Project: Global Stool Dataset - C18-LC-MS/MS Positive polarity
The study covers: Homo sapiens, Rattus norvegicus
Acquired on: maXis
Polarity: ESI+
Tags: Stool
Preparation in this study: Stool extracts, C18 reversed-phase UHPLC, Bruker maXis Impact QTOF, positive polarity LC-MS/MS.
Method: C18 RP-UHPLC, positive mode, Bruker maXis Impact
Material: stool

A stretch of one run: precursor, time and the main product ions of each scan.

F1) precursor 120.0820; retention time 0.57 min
71.9917,4|73.9853,3|82.9220,4|91.0559,18|92.0583,6|93.0677,9|94.0762,3|100.9411,2|102.0468,13|103.0538,100|104.0565,12|109.9881,3|117.0576,3|118.0639,18|120.0802,19

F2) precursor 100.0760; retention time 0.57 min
52.7834,7|58.4289,12|66.6569,15|72.8612,10|100.0752,100

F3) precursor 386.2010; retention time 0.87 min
95.0601,44|110.0709,82|112.0859,46|114.0660,55|120.0806,63|130.0827,52|156.0771,63|166.0965,100|184.1070,73|211.1526,69|212.1036,64|222.1085,51|226.1210,43|229.1295,90|243.1293,49|271.1378,67|370.2416,50|384.1742,63

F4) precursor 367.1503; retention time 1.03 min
144.0784,47|146.0585,66|156.0788,65|160.0747,45|168.0793,49|174.0520,37|182.0637,42|184.0723,34|188.0687,100|192.0983,32|205.0986,32|230.0827,54|235.1043,34|237.1200,34|260.1340,45|266.0760,36|306.1431,61|332.1147,38

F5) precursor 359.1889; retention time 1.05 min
150.0618,15|182.0802,21|184.0962,15|199.1805,19|200.0901,16|203.1022,20|212.0996,16|229.1240,17|236.0657,16|244.1044,15|245.1150,20|247.1539,16|267.1817,42|295.0900,16|295.1737,30|313.1851,83|314.1863,25|359.1914,100

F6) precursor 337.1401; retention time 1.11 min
120.0798,22|144.0791,19|146.0606,32|156.0786,21|158.9797,18|168.0813,19|176.9879,21|177.0973,19|184.0796,18|188.0694,100|189.0738,18|190.0590,18|202.0894,17|212.0994,18|228.0993,20|230.0816,33|290.1373,25|337.1416,21

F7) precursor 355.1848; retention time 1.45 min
126.0511,18|136.0744,29|152.0559,26|153.1003,21|160.1120,18|163.0731,20|166.0954,19|177.0736,23|179.1151,46|194.0804,22|196.1409,21|225.1246,25|263.1375,22|263.1742,21|308.1576,19|309.1772,98|310.1805,26|355.1837,100

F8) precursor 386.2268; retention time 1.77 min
110.0700,67|120.0838,12|132.0815,14|136.0767,16|156.0756,33|161.0577,12|164.0749,15|192.0999,12|196.0448,15|207.1094,12|210.0577,12|254.1008,12|258.1272,13|273.1122,12|296.1397,13|340.2242,61|341.2190,14|386.2268,100

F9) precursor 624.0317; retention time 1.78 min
393.9708,4|415.9702,2|455.9837,2|475.9933,4|477.9912,5|540.0052,14|558.0175,5|622.0286,100|624.0325,3

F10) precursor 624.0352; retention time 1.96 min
393.9709,4|413.9742,2|415.9716,3|455.9861,2|475.9922,3|477.9892,5|540.0056,13|541.0073,2|558.0165,4|622.0293,100|624.0335,3

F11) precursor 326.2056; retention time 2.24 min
116.0699,68|120.0806,38|149.0701,31|160.0751,69|162.0097,26|189.1017,31|195.0766,32|201.1229,49|207.0758,35|211.0740,26|233.0102,65|233.0901,38|235.1060,27|253.1190,26|278.1497,26|279.0977,58|308.1984,34|326.2078,100

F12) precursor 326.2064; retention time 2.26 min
136.0756,16|139.0864,20|158.0947,19|160.0763,16|161.0696,25|165.1002,20|176.0926,16|182.0994,16|187.0884,17|196.0851,17|201.1225,26|205.0982,30|207.0739,21|211.0724,21|233.0913,33|247.1043,26|279.0992,32|326.2088,100

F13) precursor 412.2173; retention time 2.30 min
136.0738,30|150.0779,28|158.0952,41|161.0686,32|163.0892,28|166.0969,52|169.0930,28|174.1330,29|208.1209,31|209.1342,32|235.0769,40|255.1791,32|256.1344,38|354.1552,51|369.1792,61|384.2238,28|410.1938,40|412.2196,100

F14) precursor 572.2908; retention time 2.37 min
132.1029,21|143.0697,40|144.1029,17|182.0804,12|185.0807,16|194.1183,20|210.1138,22|222.1095,12|230.1356,23|248.1468,16|258.1340,28|276.1436,100|277.1445,16|301.1112,14|360.1458,13|396.1247,13|450.2367,12|570.2887,16

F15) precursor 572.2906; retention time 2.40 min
109.0292,11|113.0590,12|129.0954,11|132.1006,12|143.0706,19|144.1040,19|210.1113,16|216.1028,15|230.1375,30|231.1424,12|240.1285,15|248.1484,17|258.1340,45|259.1367,15|276.1436,100|276.1839,12|277.1441,24|474.2015,11

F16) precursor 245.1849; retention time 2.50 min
115.0513,16|130.1115,22|145.0771,16|162.0520,14|163.0774,17|168.0697,20|169.0797,14|170.0589,54|171.0590,16|187.1057,14|197.0705,100|205.0579,14|210.0910,16|215.0804,50|216.0800,14|225.1175,14|226.1057,17|227.1141,15

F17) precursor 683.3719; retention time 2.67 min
157.1336,20|171.1133,18|185.1284,65|187.1076,100|188.1010,25|212.1001,36|231.1102,18|279.0966,35|295.1390,24|296.1405,18|298.1447,22|299.1693,76|313.1492,31|353.1817,25|367.1931,23|385.2079,25|386.2174,23|497.2714,19

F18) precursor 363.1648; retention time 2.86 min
111.0459,31|116.0692,30|120.0807,43|136.0762,39|141.0227,74|148.0806,29|159.0332,49|177.0422,45|181.0965,30|204.1051,30|208.0968,30|221.1255,39|229.1313,36|260.1403,35|279.1179,42|305.1552,42|344.1092,29|363.1596,100

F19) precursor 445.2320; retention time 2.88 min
110.0710,20|116.0707,34|120.0782,26|129.1017,20|130.0851,39|159.0323,25|162.0534,20|177.0441,23|182.0816,20|186.0896,30|200.1282,20|225.1219,22|229.1206,24|246.1081,39|330.1690,24|355.2008,20|385.2077,31|445.2328,100

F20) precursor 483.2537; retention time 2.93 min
120.0795,17|129.1009,18|143.1168,17|154.0865,18|155.0818,21|167.0818,19|168.0646,65|169.0664,23|175.1203,36|226.1187,49|227.0814,16|243.1377,19|253.1530,26|281.1478,100|282.1527,27|337.1491,17|421.2142,19|483.2538,97

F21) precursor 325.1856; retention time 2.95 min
136.0732,15|137.0811,8|140.0804,39|150.0603,8|162.0544,17|163.0556,8|164.0703,12|177.1013,7|192.1127,100|193.1162,17|194.1254,10|210.1232,12|219.1227,11|220.1075,16|237.1331,21|255.1443,11|261.0164,7|325.1835,14

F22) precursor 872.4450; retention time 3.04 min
143.0688,16|229.1296,16|283.1752,38|311.1689,28|394.2051,25|422.2045,21|461.2346,17|483.2876,19|493.2732,21|511.2812,29|615.3103,50|616.3110,23|654.3205,17|672.3302,68|673.3339,36|696.3668,16|855.4321,17|872.4440,100

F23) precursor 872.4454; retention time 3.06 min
186.0870,28|221.0962,27|223.1038,24|262.1300,32|271.1241,23|283.1764,45|311.1713,29|368.1960,22|439.2323,32|483.2893,43|493.2686,30|511.2881,46|511.3414,23|615.3076,100|672.3308,91|673.3293,40|855.4294,26|872.4446,87

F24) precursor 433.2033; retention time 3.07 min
110.0712,4|116.0693,4|129.1028,11|130.0851,4|137.0598,4|170.0578,5|173.1283,8|182.0927,4|202.0895,4|203.0759,4|212.1032,4|246.0789,4|263.1405,4|265.1212,4|270.1096,4|283.1725,4|284.1150,4|433.2040,100

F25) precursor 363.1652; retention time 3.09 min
110.0690,27|116.0723,33|119.0475,42|120.0807,55|129.1033,35|136.0764,91|141.0210,100|144.0793,27|159.0327,56|164.0712,31|173.1290,35|175.1187,27|177.0433,66|195.0555,35|207.1135,29|221.1270,27|231.1158,28|282.1465,31

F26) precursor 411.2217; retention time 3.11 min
110.0723,69|120.0799,63|123.0675,47|129.0735,49|129.1014,100|130.0855,55|136.0772,51|164.0708,41|173.1275,66|178.0849,52|188.0712,52|237.1047,48|249.1246,43|265.1195,49|287.1869,45|317.1587,45|350.1375,46|409.1912,43

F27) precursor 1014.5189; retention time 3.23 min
203.0942,17|237.0745,18|276.1448,36|277.1482,19|283.1741,17|289.1404,32|311.1736,20|439.2258,16|493.2740,17|504.2431,23|696.3685,18|708.3788,16|718.3613,16|757.3834,29|758.3796,16|814.3998,58|997.5038,19|1014.5178,100

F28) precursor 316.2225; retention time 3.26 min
116.0686,12|136.0739,12|146.0952,12|156.1000,10|157.1327,100|158.1389,16|160.0755,9|164.0717,13|176.1042,10|180.0997,10|185.1314,12|193.0959,16|197.1281,17|199.0919,9|226.1041,14|239.1510,21|259.0966,9|301.1167,13

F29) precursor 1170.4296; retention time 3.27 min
145.0490,25|181.0479,17|187.0589,8|196.0968,7|226.1067,15|235.0781,9|244.1191,13|262.1278,100|263.1331,15|277.0905,41|278.0929,7|280.1387,55|281.1423,8|289.1390,12|408.1855,6|642.2532,7|1152.4049,7|1170.4388,23

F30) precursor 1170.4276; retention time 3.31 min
127.0399,6|145.0488,16|181.0500,10|196.0950,9|216.1216,8|217.0706,6|226.1068,15|234.1324,6|235.0803,16|244.1178,24|248.1132,6|262.1286,100|263.1313,12|277.0911,53|280.1384,52|408.1847,12|918.3476,6|1170.4265,9

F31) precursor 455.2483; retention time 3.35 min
110.0727,42|111.0449,51|116.0684,60|120.0788,59|128.0706,46|133.0850,50|136.0746,66|137.0596,60|150.0540,39|155.0705,75|167.0883,39|187.1107,42|213.1211,40|229.1542,100|239.0980,52|242.1148,40|438.1386,49|453.2062,90

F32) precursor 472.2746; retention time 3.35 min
99.0457,58|111.0445,83|129.0573,85|133.0850,88|136.0787,40|143.1174,39|155.0714,100|156.0768,52|164.0713,39|175.0975,51|177.1092,48|183.1495,48|187.1053,40|215.1386,50|229.1536,61|230.1589,47|249.1565,38|455.2498,87

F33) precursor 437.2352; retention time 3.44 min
120.0809,11|130.0849,8|136.0788,10|156.0778,7|166.0858,18|174.0904,7|194.1142,8|197.0987,8|223.1167,8|241.1321,7|263.1222,10|268.1526,12|278.0986,8|295.1650,8|313.1546,8|317.1488,7|435.2217,8|437.2349,100

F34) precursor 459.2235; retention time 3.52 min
113.0687,25|116.0719,20|120.0800,20|129.1038,20|136.0749,24|138.0915,16|159.0762,16|164.0678,25|183.1125,16|201.1246,25|215.1384,22|225.0911,33|226.1213,19|230.0787,16|273.1227,15|316.1573,15|441.2108,28|459.2272,100

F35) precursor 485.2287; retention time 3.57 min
120.0802,7|130.0870,7|143.1163,7|180.1017,27|181.1055,11|182.1162,9|187.1066,8|195.0769,12|223.0701,19|295.1544,16|316.1726,8|363.2059,7|408.2029,12|423.2260,31|424.2279,23|467.2165,8|482.2636,100|483.2644,42

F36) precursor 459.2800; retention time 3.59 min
110.0692,9|127.0375,11|129.1015,14|130.0853,10|133.0854,100|136.0742,11|166.0891,9|177.1106,29|180.1007,16|189.0829,9|201.1243,9|207.1159,11|215.1354,17|232.1134,9|243.1335,15|281.0799,9|327.1364,10|398.1784,9

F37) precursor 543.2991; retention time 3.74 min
99.0432,47|111.0425,42|125.0603,31|133.0847,100|136.0749,34|155.0687,86|164.0708,42|175.0965,29|177.1105,28|180.1010,27|187.1058,40|195.1194,28|199.0935,33|265.0472,40|409.1010,42|427.1161,56|541.2562,26|543.2986,33

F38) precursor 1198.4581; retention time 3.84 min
127.0382,8|145.0487,10|157.0488,8|159.0637,9|181.0491,10|189.0735,6|199.0606,6|210.1110,7|235.0802,10|240.1225,17|258.1327,20|262.1281,6|276.1430,100|277.1478,15|291.1066,62|292.1093,11|294.1530,39|295.1591,8

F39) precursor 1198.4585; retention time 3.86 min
145.0486,15|181.0488,7|189.0773,7|199.0592,6|210.1117,8|235.0807,14|240.1236,13|248.1485,7|258.1339,31|276.1440,100|277.1463,19|291.1069,59|292.1089,13|294.1543,50|295.1562,8|296.1589,6|422.2027,10|656.2737,7

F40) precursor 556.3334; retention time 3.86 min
136.0742,18|155.0813,17|169.1348,15|180.0994,18|182.0796,18|185.0938,34|199.1811,17|212.1097,15|213.0881,18|215.1383,100|216.1422,15|227.1749,21|229.1542,19|259.1083,17|287.1259,17|301.1530,21|330.1648,23|514.2134,14

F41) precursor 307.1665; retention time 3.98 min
120.0799,4|122.0608,4|123.0682,3|124.0758,10|126.0902,4|136.0764,96|137.0803,8|138.0921,69|139.0948,4|152.0712,14|153.0733,2|164.0708,100|165.0745,10|180.1027,4|182.0812,6|253.1279,2

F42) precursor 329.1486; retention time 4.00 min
121.0656,9|123.0444,27|140.0168,9|149.0608,100|158.0965,16|161.0614,29|162.0662,9|165.0550,14|166.0327,43|166.0877,10|184.0428,10|212.0379,25|264.1086,9|280.0734,12|292.1024,10|310.1137,25|311.1091,9|329.1481,21

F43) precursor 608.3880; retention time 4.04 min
117.0920,3|131.0707,4|133.0865,100|134.0905,9|175.0967,7|177.1128,66|178.1169,7|219.1229,3|221.1385,17|239.1497,3|265.1640,6|292.0972,4|309.1887,4|353.2175,6|547.3372,3|591.3616,24|592.3623,12|608.3869,9

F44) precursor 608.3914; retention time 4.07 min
120.0811,4|131.0717,6|133.0871,100|134.0905,8|136.0772,3|175.0979,8|177.1129,64|178.1180,4|180.1041,5|221.1400,14|222.1422,4|265.1648,6|292.1006,6|309.1933,5|319.1641,3|591.3634,22|592.3680,5|608.3884,5

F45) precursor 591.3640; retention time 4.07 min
116.0712,8|133.0868,100|136.0760,8|175.1212,9|177.1134,53|178.1150,8|180.1040,12|181.0656,5|181.1009,7|221.1361,6|267.1097,6|276.1296,5|299.1375,6|377.1836,8|378.1769,6|430.1955,7|436.2442,6|447.1741,6

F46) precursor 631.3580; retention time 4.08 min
159.1137,9|166.0868,11|180.1033,20|185.1286,16|187.1059,31|188.0714,9|189.1240,19|206.0836,8|256.1659,8|260.1642,11|300.1929,18|303.1771,8|313.1897,10|344.1884,8|351.1491,10|371.2312,16|506.2151,10|629.3190,100

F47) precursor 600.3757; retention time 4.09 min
143.1183,51|171.1137,100|172.1175,10|203.1394,12|228.1356,25|242.1509,85|243.1555,13|260.1606,9|270.1826,8|299.1731,15|310.2126,11|313.2246,20|341.2207,13|359.2311,8|370.2471,9|384.2602,9|398.2417,12|483.3305,8

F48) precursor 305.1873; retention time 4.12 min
108.0807,3|120.0810,4|121.0879,3|123.0700,2|124.0754,9|126.0905,3|136.0764,67|137.0786,3|138.0920,43|139.0940,4|146.0970,7|152.0709,12|164.0712,100|165.0751,8|180.1023,32|181.1043,6|182.0813,5|225.1350,3

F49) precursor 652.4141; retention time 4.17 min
133.0865,100|134.0887,8|164.0703,20|175.0972,10|177.1123,66|178.1152,7|180.1018,15|182.0819,40|183.0841,6|221.1385,18|265.1649,9|309.1907,5|329.1474,19|330.1507,5|347.1813,14|635.3868,21|636.3887,7|652.4124,10

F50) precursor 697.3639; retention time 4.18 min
133.0869,3|156.0745,2|164.0706,6|165.0704,1|177.1130,2|180.1016,3|182.0814,9|242.0975,2|289.1557,1|299.1430,2|303.1700,3|328.1666,2|347.1590,2|360.1955,1|374.1703,2|457.2441,2|538.2305,1|697.3629,100

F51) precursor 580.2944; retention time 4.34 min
120.0800,3|132.0755,5|168.1024,5|170.0553,4|180.1007,23|181.1092,3|233.1121,4|258.1111,3|260.1328,3|276.1178,100|277.1198,14|278.1207,3|286.1352,4|391.2042,6|405.1747,3|562.2864,3|578.3038,3|580.2933,7

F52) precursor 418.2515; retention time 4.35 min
100.0747,49|132.1007,28|169.1322,19|180.0999,39|193.0958,22|213.1588,16|215.1386,18|241.1539,20|249.1572,29|259.1642,100|260.1677,18|277.0643,14|278.0688,18|293.1474,19|294.1566,91|295.0741,33|295.1603,21|296.0808,17

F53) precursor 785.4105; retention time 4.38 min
126.0868,2|128.0762,1|130.0869,1|133.0846,3|136.0752,2|155.0661,2|177.1090,2|180.1008,4|230.1525,2|285.1055,1|303.1702,2|332.0976,1|470.2229,1|481.1929,1|502.2511,1|585.2916,1|767.3005,1|785.4104,100

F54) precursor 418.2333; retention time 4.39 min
100.0737,5|132.0800,5|147.0922,6|166.0864,10|180.1018,10|193.0963,39|194.1004,6|205.0966,9|247.1425,5|249.1583,21|250.1618,5|259.1635,5|275.1388,6|293.1469,19|294.1555,100|295.1589,14|319.1626,5|418.2314,17

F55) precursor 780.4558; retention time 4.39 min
99.0421,20|116.0685,17|133.0842,100|134.0907,23|137.0582,17|155.0717,32|173.0795,21|175.0940,24|177.1103,65|180.1017,66|215.1360,23|217.1079,17|239.1419,21|243.1260,19|305.1800,23|319.1548,20|327.1990,19|763.4314,32

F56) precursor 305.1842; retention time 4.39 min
120.0798,12|121.0879,10|134.0951,2|136.1110,3|138.0903,13|162.0897,4|180.1010,100|181.1040,13

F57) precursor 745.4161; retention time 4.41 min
133.0872,1|134.0887,1|136.0778,1|166.0862,1|168.0988,1|177.1082,1|180.1013,4|292.1702,1|303.1677,1|309.1783,1|415.2314,1|416.2321,1|433.2442,1|441.1765,1|742.3848,2|742.4554,1|743.3803,1|745.4166,100

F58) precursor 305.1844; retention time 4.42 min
120.0798,8|121.0878,8|126.0912,3|134.0953,3|136.1110,3|138.0903,14|162.0903,5|180.1010,100|181.1037,11

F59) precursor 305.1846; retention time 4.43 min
110.0961,3|120.0805,10|121.0874,12|126.0897,2|134.0963,2|136.1101,4|138.0900,15|139.0931,3|162.0906,4|166.0848,3|180.1009,100|181.1039,12

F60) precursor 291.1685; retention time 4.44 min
106.0661,49|115.9586,40|118.0639,43|120.0821,100|121.0852,40|126.0902,51|138.0881,41|146.0627,42|149.1037,46|162.0896,53|168.0967,44|176.1045,62|180.0994,57|181.0813,38|189.0999,66|230.1551,48|273.1533,40|274.1364,40

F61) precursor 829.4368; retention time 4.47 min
133.0829,3|166.0831,3|180.1026,5|187.1057,2|215.1379,3|273.1493,2|274.1037,2|293.1819,2|303.1661,3|305.1854,3|309.1811,2|387.1393,2|490.2118,2|520.2641,2|522.2098,2|827.3719,3|827.4208,2|829.4375,100

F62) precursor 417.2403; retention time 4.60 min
124.0752,11|126.0936,7|130.0875,9|133.0883,10|159.0899,18|166.0869,10|167.0950,8|168.1031,8|177.1120,12|180.1023,100|200.1446,7|235.0640,8|236.1303,8|249.1584,8|272.1367,10|293.1494,8|294.1570,15|295.1540,11

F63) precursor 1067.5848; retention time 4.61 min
133.0871,5|166.0850,4|177.1114,4|180.1062,6|181.1029,4|263.1300,4|275.1205,5|292.0961,6|305.1829,14|306.1875,8|313.1357,5|335.1590,4|347.1633,5|461.1963,4|524.2363,4|810.3702,4|1064.4846,4|1067.5845,100

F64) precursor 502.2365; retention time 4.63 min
126.0928,5|138.0923,4|164.0722,5|180.1020,17|182.0508,18|182.0805,9|194.0505,18|276.1292,7|301.1527,5|303.1692,4|305.1532,6|332.1550,7|350.1620,5|368.1792,13|375.1901,7|386.1880,100|387.1904,16|388.1865,10

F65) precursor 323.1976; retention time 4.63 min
108.0816,70|109.0838,5|120.0813,8|121.0883,6|124.0765,11|138.0926,19|150.0927,8|156.1022,14|162.0924,6|166.0871,19|167.0933,7|168.1022,45|169.1040,5|180.1033,100|181.1049,10|245.1661,19|246.1687,4|305.1851,5

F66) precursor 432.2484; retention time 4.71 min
120.0794,7|162.0938,6|166.0861,13|180.1023,35|181.1066,7|193.0960,49|194.1002,8|205.0960,15|207.1162,7|233.0912,6|261.1610,10|263.1748,27|264.1791,10|301.1527,6|307.1635,31|308.1727,100|309.1758,16|432.2479,30

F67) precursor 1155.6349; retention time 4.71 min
133.0850,6|146.0752,3|177.1119,3|180.1024,8|182.0825,3|243.1219,3|287.1442,3|303.1708,6|305.1840,8|312.1626,3|333.1794,4|375.2028,3|397.1811,4|453.1793,3|540.7330,3|811.3698,4|935.4774,3|1155.6355,100

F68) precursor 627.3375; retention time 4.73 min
166.0865,12|168.1009,11|180.1013,53|181.1049,10|245.1643,7|305.1852,49|306.1873,11|344.1738,6|345.1805,25|470.2613,11|484.2451,6|502.2542,94|503.2566,38|608.3081,6|609.3291,6|624.0303,8|625.0380,6|627.3377,100

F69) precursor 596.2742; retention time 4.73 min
133.0850,2|166.0878,3|180.1014,25|181.1059,2|200.0488,3|214.0614,2|256.0728,2|258.1083,4|274.0871,4|290.1338,7|291.1385,2|292.0957,100|293.0985,15|294.0945,6|303.1716,2|305.1850,3|596.2828,3

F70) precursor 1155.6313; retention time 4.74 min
95.0525,6|133.0853,6|168.1021,7|180.1030,17|187.1072,6|225.0999,7|248.1131,7|291.1014,6|303.1684,10|305.1837,16|331.1794,6|420.2361,6|522.2346,8|530.2728,6|565.2208,8|661.2601,6|764.7477,8|1155.6373,100

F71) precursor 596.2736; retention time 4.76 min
133.0866,3|180.1008,16|181.1042,2|200.0471,3|214.0668,2|258.1079,3|274.0863,5|290.1342,4|292.0954,100|293.0979,14|294.0942,6|345.1806,2|470.2614,2|472.2388,4

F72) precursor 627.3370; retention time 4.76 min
120.0788,13|126.0908,17|133.0823,13|168.1013,14|180.1010,82|229.1537,13|245.1664,12|303.1666,26|305.1857,51|342.1342,13|345.1802,19|360.1429,12|466.2273,13|502.2538,86|503.2574,31|624.0291,12|625.2503,13|627.3375,100

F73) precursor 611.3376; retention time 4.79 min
133.0867,14|180.1020,34|303.1677,11|343.1638,100|344.1709,96|345.1774,48|466.2315,19|468.2492,15|469.2538,20|470.2628,32|471.2672,13|484.2448,13|486.2574,37|591.3152,15|608.3173,30|608.8154,27|609.3228,52|611.3340,98

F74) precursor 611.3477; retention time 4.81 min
133.0848,40|166.0857,14|168.1013,11|177.1105,13|180.1012,44|303.1671,11|343.1650,40|344.1702,47|345.1789,79|346.1844,15|466.2304,11|470.2634,72|471.2667,17|486.2568,61|487.2608,19|608.8153,16|609.3243,30|611.3392,100
